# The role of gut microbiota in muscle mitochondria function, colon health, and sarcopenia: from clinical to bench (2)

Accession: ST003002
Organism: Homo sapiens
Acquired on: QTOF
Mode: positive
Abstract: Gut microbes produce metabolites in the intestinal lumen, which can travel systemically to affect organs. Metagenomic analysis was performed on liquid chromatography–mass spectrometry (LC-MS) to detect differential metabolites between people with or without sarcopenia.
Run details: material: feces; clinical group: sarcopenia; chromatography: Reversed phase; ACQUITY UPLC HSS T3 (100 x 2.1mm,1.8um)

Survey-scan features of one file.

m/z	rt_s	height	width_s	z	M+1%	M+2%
532.388	643	3.9e2	7	-	-	-
540.392	644	2.9e2	7	-	-	-
151.096	644	4.3e2	11	-	-	-
89.060	644	4.2e2	9	-	-	-
560.368	645	7.9e2	10	-	-	-
660.292	645	3.0e2	3	-	-	-
377.326	646	6.3e2	10	-	-	-
355.281	646	5.7e2	10	-	-	-
459.346	646	4.9e2	39	-	-	-
461.362	646	4.6e2	7	-	-	-
239.148	646	4.9e2	11	-	-	-
350.326	648	7.9e2	9	-	-	-
616.410	648	3.1e2	2	-	-	-
409.378	649	5.2e2	4	-	-	-
372.347	649	6.0e2	4	-	-	-
417.300	649	4.2e2	3	-	-	-
256.264	650	1.3e3	4	-	-	-
679.416	651	4.8e2	2	-	-	-
550.257	651	4.6e2	2	-	-	-
674.461	651	1.3e3	3	1	41	-
521.420	651	5.8e2	3	-	-	-
455.279	651	3.9e2	2	-	-	-
366.337	652	4.6e2	2	-	-	-
397.378	653	7.0e2	3	-	-	-
435.289	653	4.4e2	4	-	-	-
599.408	653	1.2e3	3	-	-	-
615.404	653	3.6e2	2	-	-	-
181.123	654	3.6e2	2	-	-	-
616.409	654	2.9e2	3	-	-	-
531.274	656	1.1e3	3	1	33	-
499.339	656	5.8e2	3	-	-	-
548.299	656	5.5e2	2	-	-	-
223.169	656	4.6e2	6	-	-	-
427.356	656	4.1e2	12	-	-	-
445.330	656	3.2e2	12	-	-	-
357.279	657	1.6e3	3	-	-	-
441.372	657	4.6e2	17	-	-	-
506.384	657	3.3e2	2	-	-	-
441.261	658	3.6e2	3	-	-	-
81.070	658	3.0e2	4	-	-	-
542.384	658	1.4e3	3	1	44	-
279.232	658	8.1e2	17	-	-	-
445.367	658	5.7e2	40	-	-	-
429.332	658	5.0e2	38	-	-	-
311.258	658	4.2e2	6	-	-	-
521.419	658	3.7e2	13	-	-	-
295.227	658	3.5e2	9	-	-	-
617.473	658	3.4e2	13	-	-	-
461.361	658	3.4e2	6	-	-	-
606.472	658	3.0e2	8	-	-	-
573.450	659	5.0e2	14	-	-	-
281.247	659	4.1e2	7	-	-	-
297.242	659	4.1e2	16	-	-	-
419.279	659	3.7e2	5	-	-	-
333.240	659	2.9e2	3	-	-	-
654.331	659	1.6e3	2	1	33	-
637.304	659	8.4e2	2	-	-	-
659.285	659	4.7e2	2	1	64	-
463.341	659	4.3e2	7	-	-	-
537.413	659	3.9e2	12	-	-	-
575.419	659	2.9e2	7	-	-	-
519.403	660	3.9e2	13	-	-	-
87.044	660	4.1e2	2	-	-	-
615.485	660	2.9e2	6	-	-	-
587.428	661	3.5e2	6	-	-	-
616.411	662	3.5e2	2	-	-	-
597.413	662	8.0e2	4	1	57	105
561.410	662	6.1e2	12	-	-	-
435.288	662	5.9e2	3	-	-	-
722.460	662	3.9e2	2	-	-	-
386.362	663	1.5e3	3	-	-	-
674.461	663	6.9e2	3	-	-	-
549.247	663	5.8e2	2	-	-	-
548.242	663	5.6e2	3	-	-	-
483.379	663	3.9e2	2	-	-	-
491.372	663	3.8e2	14	-	-	-
485.322	663	3.5e2	9	-	-	-
535.397	663	3.3e2	13	-	-	-
597.446	663	2.9e2	6	-	-	-
619.466	663	7.5e2	6	-	-	-
576.468	663	3.1e2	21	-	-	-
663.455	664	3.3e2	13	-	-	-
609.269	664	3.2e2	2	-	-	-
481.364	664	3.0e2	3	-	-	-
613.442	664	5.4e2	15	-	-	-
517.382	664	3.6e2	9	-	-	-
251.200	665	2.9e2	5	-	-	-
277.216	666	4.1e2	13	-	-	-
473.350	666	3.0e2	12	-	-	-
575.466	666	9.0e2	25	-	-	-
349.274	666	9.0e2	5	-	-	-
716.549	666	4.6e2	11	-	-	-
499.339	666	3.9e2	3	-	-	-
513.320	667	1.4e3	2	1	34	-
459.346	667	8.4e2	6	-	-	-
672.524	667	7.3e2	12	-	-	-
535.302	667	5.9e2	4	-	-	-
629.500	667	4.4e2	10	-	-	-
557.452	667	4.3e2	23	-	-	-
633.461	667	3.3e2	11	-	-	-
158.964	667	2.9e2	4	-	-	-
270.279	668	1.3e3	4	-	-	-
369.297	668	1.2e3	4	-	-	-
347.315	668	4.7e2	3	-	-	-
584.472	668	1.6e3	12	1	32	-
295.227	668	3.2e2	4	-	-	-
107.967	668	2.9e2	5	-	-	-
363.289	669	5.5e2	8	-	-	-
87.044	669	5.2e2	25	-	-	-
181.122	669	4.2e2	4	-	-	-
628.498	670	1.2e3	11	-	-	-
589.436	670	4.4e2	23	-	-	-
386.362	670	8.3e2	5	1	30	-
441.372	671	5.9e2	8	-	-	-
423.361	671	4.0e2	6	-	-	-
417.299	672	5.2e2	11	-	-	-
453.397	672	5.1e2	13	-	-	-
607.290	672	7.8e2	5	-	-	-
297.279	673	5.8e2	4	-	-	-
408.368	673	1.3e3	14	1	30	-
89.060	673	3.1e2	10	-	-	-
535.269	674	1.5e3	4	-	-	-
553.279	674	1.1e3	4	1	32	-
545.402	674	4.5e2	12	-	-	-
239.149	674	4.4e2	15	-	-	-
151.096	674	3.0e2	5	-	-	-
552.271	674	1.1e3	3	-	-	-
569.274	674	7.3e2	4	1	38	-
483.380	674	3.6e2	5	-	-	-
551.264	675	3.2e2	2	-	-	-
497.424	675	7.4e2	10	-	-	-
107.966	675	3.5e2	3	-	-	-
541.450	676	6.4e2	12	-	-	-
501.376	676	9.8e2	11	-	-	-
458.352	677	3.1e2	10	-	-	-
227.126	677	1.0e3	22	-	-	-
185.115	677	6.3e2	21	-	-	-
391.342	678	4.3e2	8	-	-	-
602.428	678	3.6e2	3	-	-	-
364.342	678	4.0e2	9	-	-	-
457.350	678	1.2e3	11	-	-	-
413.323	679	9.6e2	10	-	-	-
151.096	679	3.1e2	2	-	-	-
429.332	680	4.2e2	12	-	-	-
195.122	680	3.9e2	20	-	-	-
313.274	680	1.3e3	4	1	22	-
281.247	680	4.4e2	10	-	-	-
335.256	681	1.1e3	4	-	-	-
330.300	681	6.6e2	3	-	-	-
271.241	681	3.6e2	3	-	-	-
207.174	681	3.5e2	3	-	-	-
407.367	681	1.5e3	4	-	-	-
147.117	681	4.7e2	3	-	-	-
217.195	682	9.2e2	4	-	-	-
565.280	682	9.4e2	4	1	45	-
203.180	682	5.7e2	4	-	-	-
663.335	682	4.2e2	14	-	-	-
369.313	682	3.3e2	3	-	-	-
644.492	685	3.9e2	13	-	-	-
591.259	685	3.5e2	2	-	-	-
591.460	686	3.1e2	4	-	-	-
158.964	687	3.3e2	8	-	-	-
411.362	687	7.3e2	5	-	-	-
328.320	687	5.2e2	2	-	-	-
557.452	687	4.4e2	10	-	-	-
589.442	687	3.5e2	6	-	-	-
615.458	688	1.1e3	6	1	40	-
279.232	688	5.9e2	15	-	-	-
619.309	688	5.3e2	16	-	-	-
575.282	689	3.3e2	5	-	-	-
400.377	691	5.6e2	3	-	-	-
425.304	692	1.0e3	5	-	-	-
165.091	692	7.6e2	4	-	-	-
417.335	692	7.5e2	10	-	-	-
473.345	692	4.4e2	15	-	-	-
517.371	692	4.3e2	29	-	-	-
663.453	692	4.1e2	41	-	-	-
429.323	693	4.4e2	8	-	-	-
603.440	693	3.7e2	2	-	-	-
447.287	693	5.9e2	5	-	-	-
147.117	694	3.2e2	2	-	-	-
443.388	694	1.0e3	4	1	29	-
455.314	695	1.7e3	7	1	29	-
407.366	695	4.9e2	3	-	-	-
457.327	695	3.7e2	5	-	-	-
399.323	695	3.7e2	4	-	-	-
418.341	696	5.6e2	6	-	-	-
424.363	696	3.3e2	9	-	-	-
158.963	698	3.2e2	6	-	-	-
87.044	698	4.0e2	7	-	-	-
395.313	700	5.8e2	4	-	-	-
446.371	700	4.6e2	5	-	-	-
658.508	700	3.0e2	10	-	-	-
619.488	701	4.6e2	24	-	-	-
473.345	701	3.8e2	10	-	-	-
613.443	702	7.1e2	6	-	-	-
383.314	702	2.8e2	2	-	-	-
271.242	704	5.9e2	5	-	-	-
501.374	704	3.1e2	9	-	-	-
589.437	705	3.1e2	15	-	-	-
